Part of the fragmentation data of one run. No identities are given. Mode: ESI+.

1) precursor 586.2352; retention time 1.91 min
<mz>522.266 110.069 143.115 247.719 313.160 149.092 114.101 156.076 184.113 221.100 157.081 178.117 185.058 280.149 484.066 567.353 319.898 546.522</mz>
<intensity>1.00 0.76 0.47 0.47 0.47 0.43 0.41 0.41 0.41 0.41 0.40 0.40 0.40 0.40 0.40 0.40 0.38 0.38</intensity>

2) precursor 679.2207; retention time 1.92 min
<mz>365.134 337.104 366.136 338.104 367.146 627.027 222.081 339.116 651.537 123.043 208.107 337.198 591.138 652.583 313.206 338.203 536.229 149.065</mz>
<intensity>1.00 0.57 0.18 0.14 0.12 0.06 0.05 0.05 0.05 0.05 0.05 0.05 0.05 0.05 0.05 0.05 0.05 0.04</intensity>

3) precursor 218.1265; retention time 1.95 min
<mz>183.098 184.104 167.103 105.031 155.104 165.088 141.086 127.098 203.061 124.077 128.986 197.014 109.063 181.049 135.048 143.037 147.074 166.074</mz>
<intensity>1.00 0.15 0.15 0.14 0.14 0.14 0.09 0.09 0.09 0.08 0.08 0.08 0.08 0.08 0.08 0.08 0.08 0.08</intensity>

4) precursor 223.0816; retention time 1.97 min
<mz>205.081 197.011 164.043 119.034 126.045 189.088 105.034 170.993 221.076 115.050 119.088 121.063 177.089 162.056 170.944 171.051 127.051 178.154</mz>
<intensity>1.00 0.87 0.82 0.69 0.69 0.69 0.67 0.67 0.62 0.56 0.56 0.56 0.56 0.54 0.54 0.54 0.51 0.51</intensity>

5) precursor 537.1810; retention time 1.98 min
<mz>337.102 225.105 338.109 223.093 366.147 226.112 365.130 454.104 400.168 527.271 248.991 415.095 484.000 433.486 125.089 339.114 403.140 139.045</mz>
<intensity>1.00 0.21 0.17 0.12 0.11 0.10 0.09 0.08 0.07 0.07 0.07 0.07 0.07 0.06 0.06 0.06 0.06 0.05</intensity>

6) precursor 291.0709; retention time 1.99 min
<mz>139.037 123.042 165.052 147.042 201.108 91.052 207.063 105.031 141.040 119.049 281.031 107.048 130.978 135.034 124.042 143.045 249.068 136.078</mz>
<intensity>1.00 0.45 0.34 0.28 0.19 0.17 0.16 0.09 0.09 0.09 0.09 0.07 0.07 0.07 0.07 0.07 0.07 0.07</intensity>

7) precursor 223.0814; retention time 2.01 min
<mz>205.081 131.037 179.002 189.088 134.935 186.981 145.096 147.040 162.104 177.085 178.096 91.879 121.099 203.047 207.103 163.075</mz>
<intensity>1.00 0.94 0.72 0.72 0.69 0.69 0.66 0.66 0.66 0.66 0.66 0.62 0.62 0.62 0.62 0.59</intensity>

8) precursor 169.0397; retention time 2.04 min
<mz>141.053 109.027 126.030 111.005 142.056 125.091 167.070 109.061 111.040 159.048 121.046 139.980 157.047 110.060 123.082 127.033 95.048 142.004</mz>
<intensity>1.00 0.28 0.24 0.19 0.09 0.07 0.07 0.06 0.06 0.06 0.05 0.05 0.05 0.04 0.04 0.04 0.04 0.04</intensity>

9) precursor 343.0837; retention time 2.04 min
<mz>163.074 181.047 105.033 164.080 325.087 127.034 295.139 199.055 153.053 256.074 145.041 173.054 256.116 335.667 134.043 149.058 203.039 263.012</mz>
<intensity>1.00 0.55 0.40 0.13 0.11 0.09 0.07 0.07 0.07 0.07 0.06 0.06 0.06 0.06 0.06 0.06 0.06 0.06</intensity>

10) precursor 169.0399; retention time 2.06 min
<mz>141.052 111.006 125.057 109.026 142.055 126.030 151.038 154.025 110.038 112.046 94.008 112.080 155.029 111.042 112.008 121.099 132.995 136.933</mz>
<intensity>1.00 0.20 0.18 0.16 0.12 0.09 0.06 0.05 0.04 0.03 0.03 0.03 0.03 0.03 0.03 0.03 0.03 0.03</intensity>

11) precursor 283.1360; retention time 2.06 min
<mz>171.096 265.143 265.254 281.131 160.055 105.034 221.169 247.056 115.074 139.107 192.044 252.053 201.182 219.075 263.228 273.076 111.956 195.001</mz>
<intensity>1.00 0.80 0.76 0.71 0.64 0.58 0.58 0.58 0.53 0.53 0.53 0.53 0.51 0.51 0.51 0.51 0.49 0.49</intensity>

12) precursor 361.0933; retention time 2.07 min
<mz>163.074 105.032 164.076 181.049 325.090 225.065 109.028 91.048 108.014 143.113 144.056 171.090 201.044 254.930 185.080 199.056 200.114 211.066</mz>
<intensity>1.00 0.55 0.24 0.23 0.10 0.09 0.09 0.08 0.08 0.08 0.08 0.08 0.08 0.07 0.07 0.07 0.07 0.07</intensity>

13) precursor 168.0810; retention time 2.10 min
<mz>149.116 131.105 117.088 150.119 141.053 121.049 166.142 132.111 132.044 151.035 147.028 148.074 124.104 152.124 112.045 129.016 132.060 159.070</mz>
<intensity>1.00 0.23 0.19 0.16 0.08 0.06 0.06 0.06 0.05 0.05 0.05 0.05 0.04 0.04 0.04 0.04 0.04 0.04</intensity>

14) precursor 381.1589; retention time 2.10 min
<mz>233.067 251.079 234.071 335.170 187.060 205.072 171.096 216.083 107.050 249.068 251.113 252.086 129.020 199.055 235.091 201.080 171.149 231.061</mz>
<intensity>1.00 0.57 0.41 0.18 0.16 0.14 0.14 0.11 0.10 0.10 0.10 0.10 0.09 0.09 0.09 0.09 0.08 0.08</intensity>

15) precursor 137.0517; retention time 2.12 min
<mz>94.038 121.045 122.037 103.042 107.081 112.045 95.046 133.013 135.039</mz>
<intensity>1.00 0.78 0.57 0.38 0.38 0.38 0.37 0.35 0.35</intensity>

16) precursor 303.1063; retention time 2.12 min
<mz>137.059 122.034 138.061 94.039 153.067 169.060 181.061 273.109 152.061 147.046 149.059 123.039 241.084 258.086 135.039 285.110 107.045</mz>
<intensity>1.00 0.15 0.11 0.05 0.05 0.04 0.03 0.03 0.03 0.03 0.03 0.03 0.03 0.03 0.03 0.02 0.02</intensity>

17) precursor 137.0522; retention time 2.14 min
<mz>122.035 94.039 121.051 120.042 112.042 125.042 126.040 126.968 98.954 107.044 135.039 121.094</mz>
<intensity>1.00 0.44 0.25 0.24 0.22 0.22 0.21 0.21 0.20 0.20 0.20 0.18</intensity>

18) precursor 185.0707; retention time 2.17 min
<mz>153.053 154.060 125.059 170.056 139.036 155.063 110.035 95.012 126.062 111.043 141.088</mz>
<intensity>1.00 0.46 0.18 0.08 0.06 0.04 0.04 0.03 0.03 0.03 0.03</intensity>

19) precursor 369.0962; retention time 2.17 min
<mz>185.079 366.133 367.137 287.076 307.183 185.042 320.055 182.031 193.076 196.054 226.957 366.187 255.099 327.190 303.116 367.202 277.115 291.194</mz>
<intensity>1.00 0.99 0.51 0.34 0.34 0.33 0.33 0.30 0.30 0.30 0.29 0.29 0.28 0.28 0.26 0.26 0.25 0.25</intensity>

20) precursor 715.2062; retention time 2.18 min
<mz>369.114 185.081 370.119 365.133 371.120 366.102 367.141 366.142 312.078 114.054 544.173 363.099 367.095 339.144 466.152 186.079 189.009 349.155</mz>
<intensity>1.00 0.23 0.15 0.10 0.08 0.08 0.08 0.07 0.05 0.05 0.05 0.04 0.04 0.04 0.04 0.04 0.04 0.04</intensity>

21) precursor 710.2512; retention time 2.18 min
<mz>365.133 185.079 347.129 366.138 369.115 153.053 186.079 395.126 367.139 154.061 361.087 348.139 361.140 337.098 125.058 327.018 369.188 156.093</mz>
<intensity>1.00 0.72 0.37 0.33 0.27 0.16 0.15 0.14 0.13 0.11 0.10 0.09 0.08 0.07 0.06 0.06 0.06 0.06</intensity>

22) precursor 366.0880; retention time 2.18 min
<mz>185.077 347.163 364.102 122.105 162.152 164.992 294.087 118.085 286.292 313.055 343.112 301.989 327.064 347.129 157.118 277.059 124.989 170.056</mz>
<intensity>1.00 0.49 0.41 0.34 0.34 0.34 0.34 0.33 0.33 0.33 0.33 0.29 0.29 0.29 0.28 0.28 0.26 0.26</intensity>

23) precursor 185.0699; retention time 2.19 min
<mz>153.054 154.060 125.057 170.055 141.088 183.135 109.101 155.062 157.081 123.079 183.064 141.955 165.088 169.090 127.038 123.039 167.104 95.015</mz>
<intensity>1.00 0.49 0.24 0.13 0.12 0.10 0.09 0.09 0.09 0.09 0.09 0.08 0.07 0.07 0.07 0.07 0.07 0.06</intensity>

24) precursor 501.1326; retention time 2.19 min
<mz>209.041 241.138 177.009 122.057 197.997 424.223 498.147 227.017 316.989 185.084 208.084 284.042 147.052 265.099 303.033 337.107 348.118 350.138</mz>
<intensity>1.00 0.80 0.60 0.52 0.48 0.48 0.48 0.46 0.46 0.44 0.44 0.44 0.42 0.42 0.42 0.42 0.42 0.42</intensity>

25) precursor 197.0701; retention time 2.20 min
<mz>151.037 125.058 179.068 152.039 108.020 123.041 141.054 122.033 163.112 103.052 142.999 105.033 137.096 107.087 121.062 142.061 149.062 175.015</mz>
<intensity>1.00 0.43 0.43 0.17 0.12 0.09 0.08 0.06 0.06 0.06 0.06 0.06 0.06 0.05 0.05 0.05 0.05 0.05</intensity>

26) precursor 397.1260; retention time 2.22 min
<mz>177.091 251.124 149.055 293.083 324.982 338.675 133.002 216.113 320.037 223.957 200.083 207.101 395.129 223.098 243.088 380.215 105.066 241.009</mz>
<intensity>1.00 0.62 0.49 0.46 0.46 0.46 0.43 0.43 0.43 0.39 0.36 0.36 0.36 0.34 0.34 0.34 0.33 0.33</intensity>

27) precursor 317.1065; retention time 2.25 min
<mz>197.079 209.079 263.089 194.055 149.057 227.088 281.101 251.090 178.060 182.054 105.032 167.069 179.031 210.082 219.099 235.093 151.037 228.091</mz>
<intensity>1.00 1.00 0.60 0.48 0.43 0.39 0.35 0.34 0.27 0.25 0.24 0.21 0.15 0.14 0.14 0.12 0.12 0.11</intensity>

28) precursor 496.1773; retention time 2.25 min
<mz>185.078 227.089 153.052 281.100 209.080 154.061 125.058 317.121 347.133 133.047 299.110 282.103 139.038 197.077 194.056 406.112 251.087 311.117</mz>
<intensity>1.00 0.54 0.44 0.35 0.33 0.31 0.25 0.20 0.18 0.17 0.16 0.16 0.11 0.11 0.10 0.09 0.09 0.08</intensity>

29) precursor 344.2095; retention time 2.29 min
<mz>163.074 105.032 327.200 133.085 106.030 164.079 177.108 135.041 185.083 239.142 274.072 172.118 328.201 139.035 178.114 185.039 204.941 141.094</mz>
<intensity>1.00 0.80 0.38 0.18 0.15 0.13 0.13 0.11 0.11 0.10 0.09 0.08 0.08 0.07 0.07 0.07 0.07 0.07</intensity>

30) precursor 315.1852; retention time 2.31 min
<mz>149.057 105.032 150.060 177.088 313.155 171.095 106.037 297.191 242.057 106.902 188.051 268.144 209.072 170.069 243.094 253.054 124.075 158.090</mz>
<intensity>1.00 0.24 0.14 0.14 0.10 0.09 0.08 0.07 0.06 0.06 0.06 0.06 0.05 0.05 0.05 0.05 0.05 0.05</intensity>

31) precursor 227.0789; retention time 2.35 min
<mz>155.068 181.048 209.079 169.119 151.110 209.148 153.088 149.057 123.043 99.044 123.006 140.046 149.093 156.072 183.054 105.034 182.109 191.139</mz>
<intensity>1.00 0.91 0.78 0.35 0.31 0.29 0.27 0.24 0.17 0.16 0.15 0.15 0.14 0.12 0.12 0.10 0.10 0.10</intensity>

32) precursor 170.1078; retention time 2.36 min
<mz>152.105 153.108 124.110 123.078 134.095 112.073 125.114 128.107 152.057 151.047 135.077 168.099 109.064 113.061 137.033 105.068 117.070 126.087</mz>
<intensity>1.00 0.17 0.10 0.07 0.07 0.05 0.04 0.04 0.03 0.03 0.03 0.03 0.03 0.03 0.03 0.03 0.03 0.03</intensity>

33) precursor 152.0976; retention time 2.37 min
<mz>125.058 93.033 134.092 126.061 135.083 110.034 125.098 108.027 149.045 150.063 97.067 113.054 113.961 131.036 134.056 136.036 96.957 107.030</mz>
<intensity>1.00 0.31 0.29 0.21 0.20 0.17 0.16 0.15 0.14 0.14 0.13 0.12 0.12 0.12 0.12 0.12 0.12 0.12</intensity>

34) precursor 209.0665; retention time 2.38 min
<mz>207.099 149.096 149.058 207.136 161.127 95.085 150.102 107.084 109.105 127.076 167.067 173.087 165.128 123.081 163.059 133.098 153.051 189.123</mz>
<intensity>1.00 0.76 0.49 0.45 0.42 0.37 0.33 0.31 0.31 0.31 0.31 0.31 0.30 0.29 0.29 0.28 0.28 0.28</intensity>

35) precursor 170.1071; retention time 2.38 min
<mz>152.105 153.108 124.112 123.078 134.094 125.097 137.000 110.102 117.070 155.034 163.072 128.979 95.084 155.103 94.062 112.073 125.067 153.088</mz>
<intensity>1.00 0.21 0.15 0.14 0.13 0.11 0.10 0.09 0.09 0.09 0.09 0.09 0.08 0.08 0.08 0.08 0.08 0.08</intensity>

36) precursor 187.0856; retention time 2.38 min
<mz>123.078 151.073 141.089 124.080 95.085 169.083 149.096 105.069 153.091 152.074 125.057 125.095 127.097 144.066 106.075 111.074 131.083 167.066</mz>
<intensity>1.00 0.29 0.28 0.27 0.19 0.18 0.16 0.14 0.11 0.11 0.10 0.10 0.08 0.08 0.08 0.07 0.07 0.07</intensity>

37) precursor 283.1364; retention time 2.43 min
<mz>265.141 281.134 219.140 247.240 121.097 106.075 205.126 111.078 249.145 261.177 119.086 123.079 153.087 212.107 223.083 235.110 276.074 280.092</mz>
<intensity>1.00 0.62 0.26 0.24 0.21 0.20 0.20 0.19 0.19 0.19 0.18 0.18 0.18 0.18 0.18 0.18 0.18 0.18</intensity>

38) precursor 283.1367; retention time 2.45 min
<mz>251.084 265.139 281.133 227.071 233.072 187.108 242.079 260.090 128.062 197.066 211.093 212.066 124.081 236.078 245.051 105.067 205.075 97.065</mz>
<intensity>1.00 0.39 0.39 0.29 0.23 0.19 0.17 0.16 0.16 0.15 0.14 0.13 0.12 0.12 0.12 0.12 0.11 0.11</intensity>

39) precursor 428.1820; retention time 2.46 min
<mz>265.142 184.071 105.068 123.078 266.147 403.204 93.068 157.098 270.091 124.995 273.071 151.040 158.106 193.082 193.103 300.081 189.094 245.135</mz>
<intensity>1.00 0.68 0.15 0.12 0.12 0.10 0.09 0.09 0.09 0.09 0.09 0.08 0.08 0.08 0.08 0.08 0.08 0.08</intensity>

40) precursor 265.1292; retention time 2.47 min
<mz>193.086 247.128 111.044 227.073 105.067 251.086 98.976 158.994 121.099 211.109 115.051 128.063 129.070 149.093 175.076 203.136 147.077 161.098</mz>
<intensity>1.00 0.58 0.56 0.55 0.50 0.49 0.42 0.41 0.40 0.39 0.39 0.39 0.37 0.35 0.33 0.33 0.30 0.27</intensity>

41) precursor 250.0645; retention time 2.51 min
<mz>193.060 184.055 98.974 107.048 158.993 201.003 215.122 122.977 124.984 184.091 207.061 140.980 144.059 179.111 235.068 124.079 128.017 142.999</mz>
<intensity>1.00 0.93 0.86 0.63 0.50 0.49 0.49 0.38 0.38 0.34 0.34 0.33 0.33 0.33 0.33 0.32 0.32 0.32</intensity>

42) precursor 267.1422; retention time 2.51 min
<mz>265.097 265.142 184.061 140.033 209.117 121.099 102.088 168.073 169.096 209.192 193.057 193.139 201.049 229.122 252.166 144.054 233.224 207.098</mz>
<intensity>1.00 0.92 0.77 0.69 0.69 0.67 0.64 0.62 0.62 0.62 0.59 0.59 0.59 0.59 0.59 0.56 0.56 0.54</intensity>

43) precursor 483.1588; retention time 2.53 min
<mz>137.058 315.122 250.069 316.127 267.113 480.673 216.104 289.053 337.104 285.109 366.120 194.071 236.047 239.065 123.043 265.090 298.094 107.045</mz>
<intensity>1.00 0.47 0.37 0.36 0.29 0.28 0.20 0.20 0.19 0.18 0.18 0.17 0.17 0.17 0.16 0.16 0.16 0.15</intensity>

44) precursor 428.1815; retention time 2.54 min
<mz>184.071 104.105 410.196 132.102 101.054 316.147 147.006 272.072 285.025 124.997 103.038 115.973 163.090 203.039 249.104 256.004 287.090 290.099</mz>
<intensity>1.00 0.88 0.41 0.24 0.22 0.22 0.20 0.20 0.20 0.19 0.19 0.19 0.19 0.19 0.19 0.19 0.19 0.19</intensity>

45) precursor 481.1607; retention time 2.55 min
<mz>137.058 315.120 297.109 285.110 161.057 463.176 122.035 151.076 194.071 135.043 433.167 301.098 151.036 224.096 206.073 284.095 319.032 309.108</mz>
<intensity>1.00 0.81 0.50 0.41 0.25 0.25 0.23 0.19 0.17 0.15 0.14 0.14 0.14 0.14 0.13 0.13 0.12 0.12</intensity>

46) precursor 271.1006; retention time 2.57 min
<mz>229.015 187.024 155.068 175.021 197.074 109.065 129.024 153.066 147.081 238.101 257.093 149.060 152.058 211.070 226.099 243.102 269.040 139.068</mz>
<intensity>1.00 0.95 0.75 0.75 0.75 0.72 0.65 0.62 0.58 0.58 0.58 0.55 0.55 0.55 0.55 0.55 0.55 0.52</intensity>

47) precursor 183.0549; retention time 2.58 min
<mz>123.043 155.069 140.045 95.048 124.046 156.071 125.019 141.051 141.957 125.058 97.966 153.051 107.011</mz>
<intensity>1.00 0.43 0.30 0.17 0.05 0.05 0.05 0.04 0.03 0.03 0.03 0.02 0.02</intensity>

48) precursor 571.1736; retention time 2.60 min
<mz>181.047 343.102 569.194 182.049 153.053 319.114 217.058 337.104 476.120 338.129 409.102 175.073 355.100 163.080 199.055 345.101 124.106 241.069</mz>
<intensity>1.00 0.41 0.16 0.12 0.11 0.11 0.09 0.08 0.07 0.07 0.07 0.07 0.07 0.07 0.07 0.07 0.06 0.06</intensity>

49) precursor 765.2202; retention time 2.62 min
<mz>584.182 265.097 267.106 337.107 367.106 601.191 349.072 466.246 258.946 92.054 185.042 603.195 205.076 323.146 481.100 268.108 356.101 631.716</mz>
<intensity>1.00 0.93 0.77 0.74 0.67 0.67 0.65 0.65 0.63 0.60 0.60 0.60 0.58 0.58 0.58 0.56 0.56 0.56</intensity>

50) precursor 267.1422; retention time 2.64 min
<mz>249.110 265.139 207.097 250.109 205.084 128.061 115.053 173.059 217.086 117.068 221.115 131.049 187.076 204.078 219.100 206.087 209.112 131.081</mz>
<intensity>1.00 0.26 0.23 0.14 0.11 0.10 0.10 0.09 0.09 0.08 0.08 0.08 0.08 0.07 0.07 0.07 0.07 0.06</intensity>

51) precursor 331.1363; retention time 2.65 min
<mz>149.059 150.060 189.086 249.115 329.107 277.137 105.034 137.054 285.099 115.052 231.106 155.103 161.058 98.973 219.057 239.081 299.125 320.102</mz>
<intensity>1.00 0.20 0.14 0.12 0.12 0.11 0.09 0.09 0.09 0.08 0.08 0.07 0.07 0.07 0.07 0.07 0.07 0.07</intensity>

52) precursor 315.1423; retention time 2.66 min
<mz>149.058 279.135 105.032 150.061 280.140 225.087 177.088 211.072 297.151 237.091 131.046 255.099 161.098 199.078 132.052 165.071 91.052 152.981</mz>
<intensity>1.00 0.88 0.32 0.24 0.21 0.17 0.16 0.14 0.13 0.12 0.10 0.09 0.08 0.08 0.08 0.08 0.08 0.07</intensity>

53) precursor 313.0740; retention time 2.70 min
<mz>149.058 105.032 151.037 125.056 150.063 135.080 275.209 86.051 165.127 153.023 181.125 238.083 243.032 255.059 275.070 295.040 179.140 296.070</mz>
<intensity>1.00 0.16 0.15 0.11 0.10 0.06 0.06 0.06 0.06 0.06 0.05 0.05 0.05 0.05 0.05 0.05 0.05 0.05</intensity>

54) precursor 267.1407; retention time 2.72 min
<mz>265.141 249.112 249.142 225.256 197.041 129.067 153.065 175.094 99.043 150.074 249.085 152.043 221.060 229.074 247.131 116.061 177.084 189.137</mz>
<intensity>1.00 0.41 0.41 0.34 0.30 0.27 0.27 0.27 0.26 0.26 0.25 0.24 0.23 0.23 0.23 0.22 0.22 0.22</intensity>

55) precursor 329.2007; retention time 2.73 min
<mz>149.057 155.105 158.090 175.116 294.175 105.033 312.191 112.083 267.218 269.181 211.072 311.201 327.136 157.108 116.065 252.154 285.267 113.092</mz>
<intensity>1.00 0.28 0.22 0.22 0.17 0.15 0.13 0.10 0.09 0.09 0.08 0.07 0.07 0.07 0.07 0.07 0.07 0.06</intensity>

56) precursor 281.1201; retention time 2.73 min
<mz>165.084 105.032 139.035 183.099 121.101 155.061 208.073 215.106 217.078 247.165 251.085 124.048 163.065 173.009 232.066 279.131 95.085 169.049</mz>
<intensity>1.00 0.81 0.68 0.60 0.55 0.47 0.47 0.47 0.47 0.47 0.47 0.45 0.45 0.45 0.45 0.45 0.43 0.43</intensity>

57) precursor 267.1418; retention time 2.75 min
<mz>265.102 265.138 209.112 210.994 137.024 167.103 249.143 175.113 197.021 207.135 97.060 151.047 141.088 171.066 181.046 228.028 135.077 242.165</mz>
<intensity>1.00 0.93 0.29 0.24 0.22 0.22 0.22 0.20 0.20 0.20 0.19 0.19 0.18 0.18 0.18 0.18 0.17 0.17</intensity>

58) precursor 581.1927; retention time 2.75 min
<mz>403.171 401.156 337.102 233.115 404.174 267.155 183.062 402.156 201.087 419.166 219.098 268.161 265.136 232.099 173.055 167.070 218.089 170.067</mz>
<intensity>1.00 0.82 0.76 0.65 0.30 0.29 0.29 0.27 0.26 0.25 0.21 0.17 0.15 0.14 0.14 0.13 0.12 0.12</intensity>

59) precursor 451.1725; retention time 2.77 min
<mz>347.145 421.184 229.107 348.150 329.135 167.069 155.067 205.083 303.120 346.140 422.188 175.076 147.041 193.081 359.139 269.078 423.189 251.126</mz>
<intensity>1.00 0.46 0.24 0.21 0.19 0.17 0.15 0.14 0.14 0.14 0.13 0.11 0.10 0.09 0.08 0.08 0.08 0.08</intensity>

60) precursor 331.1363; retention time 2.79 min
<mz>149.057 287.125 151.073 285.108 189.090 255.099 313.141 137.057 288.127 163.073 165.067 152.077 227.105 253.083 105.031 122.033 221.057 281.117</mz>
<intensity>1.00 0.74 0.47 0.43 0.33 0.29 0.27 0.21 0.17 0.15 0.13 0.13 0.12 0.11 0.11 0.10 0.10 0.09</intensity>

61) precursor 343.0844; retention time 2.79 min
<mz>181.048 163.073 182.051 325.088 105.031 199.058 326.093 97.026 110.034 265.063 123.005 140.046 138.031 164.077 125.057 127.036 108.021 107.011</mz>
<intensity>1.00 0.17 0.13 0.12 0.11 0.08 0.07 0.04 0.04 0.04 0.03 0.03 0.03 0.03 0.03 0.03 0.02 0.02</intensity>

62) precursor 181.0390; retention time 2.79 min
<mz>153.052 123.004 171.061 138.025 121.099 154.054 108.020 125.058 150.057 138.964 107.051 178.077 125.098 140.046 172.070 95.049 96.016 137.022</mz>
<intensity>1.00 0.34 0.34 0.24 0.22 0.21 0.20 0.19 0.17 0.17 0.16 0.16 0.15 0.15 0.15 0.14 0.14 0.14</intensity>

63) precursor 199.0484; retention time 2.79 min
<mz>140.044 155.069 181.046 142.050 125.022 173.085 98.031 151.075 106.997 123.010 96.053 123.045 141.049 97.026 141.959 139.070 179.060 92.060</mz>
<intensity>1.00 0.35 0.22 0.19 0.17 0.15 0.14 0.12 0.12 0.12 0.11 0.11 0.11 0.11 0.11 0.10 0.10 0.09</intensity>

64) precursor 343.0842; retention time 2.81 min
<mz>181.048 163.073 105.031 325.090 182.050 199.058 155.069 140.046 97.026 164.078 153.053 127.036 326.094 341.190 125.021 138.027 283.075 110.034</mz>
<intensity>1.00 0.32 0.14 0.11 0.09 0.08 0.06 0.05 0.05 0.04 0.03 0.03 0.03 0.03 0.02 0.02 0.02 0.02</intensity>

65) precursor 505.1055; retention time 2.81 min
<mz>209.152 191.140 265.102 181.047 182.061 337.096 353.151 227.086 323.196 107.079 122.035 137.094 237.047 433.905 133.101 183.094 240.032 261.111</mz>
<intensity>1.00 0.37 0.36 0.34 0.27 0.27 0.27 0.26 0.26 0.25 0.25 0.25 0.25 0.25 0.24 0.24 0.24 0.24</intensity>

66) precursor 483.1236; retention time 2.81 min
<mz>181.048 343.098 199.060 325.086 182.054 313.087 153.055 241.065 249.077 481.245 123.005 125.016 115.055 137.060 273.027 101.056 155.044 284.076</mz>
<intensity>1.00 0.29 0.23 0.20 0.18 0.14 0.10 0.10 0.08 0.07 0.06 0.06 0.06 0.06 0.06 0.06 0.06 0.06</intensity>

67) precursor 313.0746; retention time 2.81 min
<mz>149.058 151.037 105.032 150.062 311.147 177.085 295.083 142.078 117.066 157.086 193.026 165.097 181.049 293.029 281.121 151.008 219.148 241.031</mz>
<intensity>1.00 0.27 0.24 0.16 0.11 0.09 0.09 0.07 0.07 0.07 0.07 0.07 0.07 0.07 0.06 0.06 0.06 0.06</intensity>

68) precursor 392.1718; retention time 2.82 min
<mz>260.148 160.059 261.151 172.060 189.062 149.021 190.072 243.140 361.160 318.137 188.057 133.103 173.062 177.089 181.053 242.162 118.923 140.968</mz>
<intensity>1.00 0.22 0.20 0.19 0.13 0.07 0.05 0.05 0.05 0.04 0.04 0.04 0.04 0.03 0.03 0.03 0.03 0.03</intensity>

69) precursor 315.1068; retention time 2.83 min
<mz>149.058 105.033 133.063 150.063 313.159 177.087 97.024 92.062 265.138 277.114 168.073 225.113 106.075 125.091 297.051 91.050 114.980 123.041</mz>
<intensity>1.00 0.55 0.20 0.16 0.15 0.11 0.10 0.08 0.07 0.07 0.06 0.06 0.06 0.06 0.06 0.05 0.05 0.05</intensity>

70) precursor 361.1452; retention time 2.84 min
<mz>163.074 105.032 181.082 189.088 137.056 311.122 317.135 164.074 343.151 285.109 257.116 222.069 161.061 253.084 279.097 167.066 152.058 315.117</mz>
<intensity>1.00 0.37 0.26 0.22 0.14 0.14 0.12 0.12 0.11 0.11 0.09 0.09 0.09 0.09 0.09 0.08 0.08 0.07</intensity>

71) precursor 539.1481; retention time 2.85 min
<mz>181.046 337.102 343.098 325.088 151.037 507.998 199.057 197.077 182.050 153.054 140.048 137.056 267.153 338.982 147.050 344.106 257.974 167.106</mz>
<intensity>1.00 0.45 0.24 0.20 0.18 0.15 0.15 0.15 0.14 0.14 0.12 0.11 0.11 0.11 0.09 0.09 0.09 0.08</intensity>

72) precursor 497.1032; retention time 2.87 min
<mz>181.047 343.102 325.088 337.100 199.059 267.152 182.054 313.091 153.051 339.105 140.043 203.107 184.032 119.046 271.092 288.071 272.127 125.059</mz>
<intensity>1.00 0.32 0.28 0.27 0.16 0.13 0.08 0.08 0.08 0.07 0.06 0.06 0.06 0.05 0.05 0.05 0.05 0.05</intensity>

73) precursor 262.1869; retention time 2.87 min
<mz>182.104 227.162 209.152 127.109 255.141 183.111 143.105 235.061 109.101 219.087 247.083 191.141 228.161 191.034 217.048 237.088 129.018 151.107</mz>
<intensity>1.00 0.70 0.47 0.26 0.16 0.13 0.12 0.12 0.11 0.09 0.09 0.08 0.08 0.07 0.07 0.07 0.06 0.06</intensity>

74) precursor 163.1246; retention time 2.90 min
<mz>107.068 101.095 105.033 102.098 89.058 123.078 106.036 108.073 145.123 131.050 98.976 103.058 119.049 100.988 141.985 128.062 160.987 77.009</mz>
<intensity>1.00 0.20 0.12 0.09 0.08 0.07 0.06 0.04 0.03 0.03 0.03 0.03 0.03 0.03 0.03 0.03 0.03 0.03</intensity>

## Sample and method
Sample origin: Homo sapiens
Instrument: maXis
Sample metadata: material: skin swab
Dataset: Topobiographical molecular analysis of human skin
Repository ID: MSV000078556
